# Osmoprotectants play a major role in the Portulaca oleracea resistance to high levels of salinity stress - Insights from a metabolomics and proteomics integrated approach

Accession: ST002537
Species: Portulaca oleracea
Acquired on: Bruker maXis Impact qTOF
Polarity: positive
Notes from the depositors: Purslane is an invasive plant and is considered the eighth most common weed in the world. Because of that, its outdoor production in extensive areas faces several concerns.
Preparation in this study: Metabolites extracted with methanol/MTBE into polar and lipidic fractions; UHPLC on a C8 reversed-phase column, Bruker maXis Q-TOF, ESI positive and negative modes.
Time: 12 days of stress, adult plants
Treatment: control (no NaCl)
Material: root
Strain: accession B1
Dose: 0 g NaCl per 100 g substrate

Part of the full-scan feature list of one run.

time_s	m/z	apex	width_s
213	327.2	1.8e3	3
213	439.4	1.0e3	7
213	642.8	9.2e2	3
213	719.9	9.1e2	18
213	735.6	8.8e2	7
213	960.0	8.7e2	6
213	339.3	1.1e3	47
213	377.3	9.7e2	20
214	916.5	2.0e3	9
214	623.0	9.3e2	14
214	409.4	1.3e3	3
214	781.0	8.3e2	7
215	362.9	1.5e3	7
215	796.5	1.5e3	9
215	604.8	9.1e2	8
215	327.2	1.8e3	4
215	286.1	8.2e2	3
216	742.5	9.3e2	6
216	301.1	1.5e3	7
216	440.9	9.9e2	22
218	286.1	1.1e3	14
218	734.6	1.3e3	11
219	295.3	8.9e2	11
219	371.3	2.2e3	4
219	955.2	1.2e3	21
219	838.6	1.1e3	18
219	739.9	1.0e3	12
219	867.6	9.5e2	23
219	722.5	9.1e2	9
220	310.9	1.8e3	14
220	430.9	9.6e2	8
220	962.7	2.3e3	10
220	490.9	1.0e3	25
220	586.6	9.8e2	12
220	492.8	8.8e2	10
220	758.9	8.6e2	2
221	587.5	1.3e3	17
222	327.2	1.8e3	2
222	306.1	1.4e3	29
222	495.8	1.2e3	18
222	453.8	1.0e3	9
222	809.6	9.4e2	6
222	452.4	8.6e2	9
222	359.3	8.2e2	4
222	772.6	2.1e3	8
222	471.8	1.8e3	4
222	778.6	1.8e3	10
222	793.5	1.7e3	8
222	489.8	1.6e3	7
222	781.1	1.0e3	7
222	642.5	8.8e2	11
222	300.2	8.4e2	5
223	806.6	9.4e2	7
223	341.3	9.0e2	12
223	371.3	2.1e3	3
223	293.2	1.4e3	47
223	362.9	1.3e3	5
223	926.2	1.1e3	6
223	575.5	1.1e3	10
224	430.9	8.8e2	9
224	868.1	8.3e2	11
224	786.6	1.7e3	18
224	473.8	1.2e3	76
224	641.5	1.0e3	8
224	597.4	9.8e2	6
224	797.6	8.8e2	11
224	1223.0	8.5e2	7
225	925.7	1.0e3	23
225	461.4	9.8e2	9
225	415.3	9.8e2	3
225	816.9	8.6e2	7
226	301.1	1.8e3	7
226	758.9	8.4e2	5
226	810.1	8.4e2	20
226	897.1	8.2e2	32
226	797.9	8.5e2	8
227	362.9	1.4e3	4
227	739.2	8.3e2	8
228	803.6	1.2e3	8
229	301.1	2.0e3	2
229	330.2	8.1e2	6
229	907.5	1.4e3	9
229	839.1	1.1e3	7
230	285.0	1.9e3	27
230	855.6	9.4e2	8
230	490.9	1.1e3	25
230	300.2	8.2e2	6
231	798.6	1.1e3	8
231	909.5	1.0e3	4
231	954.7	8.8e2	19
232	486.3	1.2e3	52
232	286.1	9.7e2	2
232	301.1	1.6e3	4
232	836.3	1.0e3	13
232	604.8	8.4e2	11
233	327.2	1.8e3	7
233	751.5	1.0e3	15
233	1012.7	9.7e2	17
233	308.2	8.4e2	6
234	378.9	1.1e3	18
